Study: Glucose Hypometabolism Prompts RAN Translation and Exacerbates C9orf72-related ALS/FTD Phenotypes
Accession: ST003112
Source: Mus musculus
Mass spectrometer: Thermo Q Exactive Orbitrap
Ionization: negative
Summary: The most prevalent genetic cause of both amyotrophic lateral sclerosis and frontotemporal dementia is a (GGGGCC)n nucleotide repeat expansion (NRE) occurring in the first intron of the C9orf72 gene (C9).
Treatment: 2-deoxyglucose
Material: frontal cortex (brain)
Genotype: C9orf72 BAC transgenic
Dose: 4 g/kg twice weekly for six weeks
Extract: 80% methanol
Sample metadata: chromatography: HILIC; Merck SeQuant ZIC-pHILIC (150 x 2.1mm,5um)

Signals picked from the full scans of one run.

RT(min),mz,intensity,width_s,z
9.73,89.024,1.3e7,7,-
9.73,294.993,5.3e5,19,-
9.75,112.051,6.3e6,24,1
9.75,127.051,2.0e6,12,1
9.79,142.998,1.0e6,12,1
9.79,112.985,6.1e5,28,-
9.81,292.067,1.9e6,11,1
9.81,309.094,5.1e5,11,1
9.85,118.051,2.0e7,11,1
9.85,89.024,1.2e7,7,-
9.85,310.078,3.4e6,11,1
9.85,173.009,2.4e6,18,1
9.85,139.984,2.4e6,13,-
9.85,298.114,1.1e6,11,1
9.85,114.936,5.2e5,72,-
9.87,236.004,5.3e5,27,1
9.87,208.986,5.0e5,31,1
9.89,154.062,5.2e6,22,1
9.89,226.996,2.1e6,22,1
9.89,254.015,1.7e6,21,1
9.89,292.016,1.1e6,10,-
9.89,131.046,5.7e5,12,1
9.91,174.040,4.5e5,22,1
9.93,89.024,1.1e7,5,-
9.99,135.030,2.2e7,12,1
9.99,327.056,2.8e6,11,1
10.01,308.995,1.0e6,11,-
10.05,172.958,9.4e5,19,-
10.07,287.052,1.8e6,10,1
10.07,124.007,1.1e6,4,-
10.09,245.043,5.3e6,10,1
10.11,129.019,3.2e6,53,-
10.11,179.056,1.3e6,21,1
10.11,319.027,8.9e5,7,1
10.13,337.089,1.5e6,11,1
10.13,297.972,8.3e5,6,-
10.13,123.902,7.4e5,39,-
10.13,142.998,7.0e5,14,-
10.13,87.009,6.1e5,62,-
10.15,89.024,1.1e7,20,-
10.15,319.078,1.5e6,12,1
10.15,466.123,6.8e5,9,1
10.17,155.002,3.4e6,68,-
10.17,167.021,9.6e5,12,1
10.17,130.087,7.2e5,18,-
10.19,119.035,6.2e6,90,-
10.19,112.985,6.8e5,20,-
10.19,227.065,6.1e5,18,-
10.19,292.036,4.8e5,11,-
10.21,177.040,3.8e6,27,1
10.23,102.056,1.9e7,5,1
10.23,124.002,1.4e6,6,-
10.23,124.000,5.1e5,12,-
10.25,145.062,3.1e8,13,1
10.25,146.065,1.8e7,13,1
10.25,127.051,9.9e6,9,1
10.25,291.131,4.2e6,9,1
10.25,271.004,9.7e5,20,-
10.25,170.997,7.7e5,14,-
10.25,109.041,7.1e5,13,-
10.25,292.058,6.9e5,18,-
10.25,125.035,6.4e5,13,-
10.27,270.076,4.2e6,13,1
10.27,79.957,1.0e6,11,-
10.27,123.972,8.6e5,6,-
10.31,124.007,2.9e8,14,1
10.31,249.022,3.2e7,11,1
10.31,125.010,6.5e6,14,-
10.31,499.051,4.2e6,9,1
10.31,125.007,2.4e6,13,-
10.31,624.065,1.4e6,8,1
10.31,125.004,1.0e6,13,-
10.31,145.109,6.0e5,11,-
10.31,374.036,5.4e5,9,-
10.33,749.080,7.5e5,11,1
10.35,124.002,2.1e6,13,-
10.35,165.040,1.5e6,20,1
10.37,128.035,1.2e7,24,1
10.37,88.004,6.5e5,307,-
10.39,114.936,5.5e5,16,-
10.41,89.024,9.2e6,13,-
10.41,433.113,1.7e6,11,1
10.41,123.971,7.3e5,6,-
10.42,308.098,3.7e6,12,1
10.44,298.023,1.1e6,26,-
10.46,114.936,5.7e5,19,-
10.50,316.034,2.8e6,17,1
10.52,74.025,2.9e6,6,-
10.52,346.092,5.5e5,10,1
10.54,89.024,7.9e6,6,-
10.54,131.046,4.3e6,11,1
10.54,297.972,1.5e6,13,-
10.54,662.101,5.2e5,12,1
10.56,254.015,2.0e6,16,1
10.56,350.114,1.0e6,11,1
10.56,236.005,6.0e5,14,1
10.58,225.099,4.1e6,12,1
10.60,89.024,8.9e6,8,-
10.62,179.056,6.5e6,13,1
10.62,371.083,9.0e5,8,1
10.62,172.958,5.6e5,16,-
10.64,214.048,9.2e6,12,1
10.64,104.035,3.2e6,5,-
10.64,195.051,1.7e6,12,1
10.64,123.902,8.6e5,38,-
10.67,296.062,6.7e5,11,1
10.69,88.004,6.4e5,18,-
10.69,124.040,4.8e5,108,-
10.77,104.035,1.6e7,6,1
10.77,96.970,9.5e6,6,-
10.77,208.934,3.9e6,10,-
10.77,174.088,1.7e6,8,1
10.77,210.931,1.6e6,10,-
10.77,185.012,7.0e5,14,-
10.79,208.986,7.4e6,15,1
10.79,173.009,5.6e6,13,1
10.79,239.115,5.0e6,10,1
10.79,132.868,2.0e6,15,-
10.79,165.040,1.9e6,12,1
10.79,134.865,1.5e6,14,-
10.79,145.014,1.3e6,16,1
10.79,348.087,1.3e6,10,1
10.79,130.957,9.7e5,5,-
10.79,377.085,6.6e5,10,1
10.79,170.833,6.4e5,8,-
10.79,136.863,5.7e5,17,-
10.81,226.996,6.1e7,11,1
10.81,89.024,8.9e6,11,-
10.81,226.012,4.2e6,12,1
10.81,318.076,1.6e6,7,-
10.81,192.033,1.5e6,11,1
10.81,168.836,4.5e5,8,-
10.83,104.035,1.6e7,8,1
10.83,191.020,7.2e6,34,1
10.83,129.019,4.8e6,31,1
10.83,147.030,4.2e6,31,1
10.83,142.998,2.4e6,17,1
10.83,99.009,1.9e6,13,1
10.83,117.019,1.7e6,24,1
10.83,111.009,1.5e6,16,1
10.83,189.004,1.1e6,19,-
10.83,112.988,7.1e5,11,-
10.83,85.029,6.1e5,13,-
10.83,161.009,5.6e5,13,-
10.85,96.970,9.1e6,9,1
10.85,87.009,7.3e5,65,-
10.86,229.001,1.2e6,15,1
10.88,424.033,8.1e5,12,1
10.90,89.024,8.4e6,6,-
10.92,218.035,4.8e6,11,1
10.92,693.118,2.7e6,11,1
10.92,538.082,1.1e6,11,1
10.92,88.004,7.5e5,92,-
10.92,536.067,4.8e5,11,1
10.94,346.055,4.6e7,12,1
10.94,168.043,5.0e6,14,1
10.94,529.121,1.1e6,10,1
10.98,242.080,7.0e6,14,1
10.98,383.046,4.7e5,23,1
11.00,96.970,4.5e6,10,-
11.02,89.024,8.0e6,17,-
11.04,270.946,2.7e6,13,1
11.06,653.139,1.2e6,11,1
11.08,142.998,6.1e5,24,-
11.10,123.902,7.0e5,11,-
11.12,306.076,5.7e7,12,1
11.12,328.058,5.6e5,13,-
11.14,613.160,1.3e6,10,1
11.20,254.951,6.4e5,7,1
11.22,155.002,2.3e6,45,-
11.24,119.035,6.0e6,54,-
11.24,130.087,7.0e5,21,-
11.26,89.024,7.5e6,8,-
11.26,365.035,7.9e5,22,1
11.28,338.073,8.9e5,13,1
11.28,190.035,5.7e5,21,-
11.30,146.039,1.8e6,9,-
11.30,315.081,1.2e6,13,-
11.30,375.037,1.2e6,18,1
11.30,437.019,6.5e5,14,1
11.30,168.028,5.3e5,15,-
11.32,175.024,2.6e8,15,1
11.32,359.042,1.7e7,13,1
11.32,102.056,5.1e6,7,1
11.32,174.017,4.9e6,21,-
11.32,358.046,4.4e6,13,-
11.32,99.009,5.7e5,33,-
11.32,353.061,5.2e5,13,1
11.34,146.046,3.1e8,12,1
11.34,129.019,2.1e6,15,-
11.34,322.078,1.7e6,13,-
11.34,147.043,1.1e6,13,-
11.34,87.009,7.1e5,7,-
11.34,112.988,5.3e5,19,-
11.34,375.002,4.5e5,8,-
11.36,128.035,1.9e7,16,1
11.36,344.059,5.9e5,12,1
11.36,350.049,5.5e5,18,-
11.38,351.056,1.8e7,13,1
11.38,115.003,2.9e6,12,1
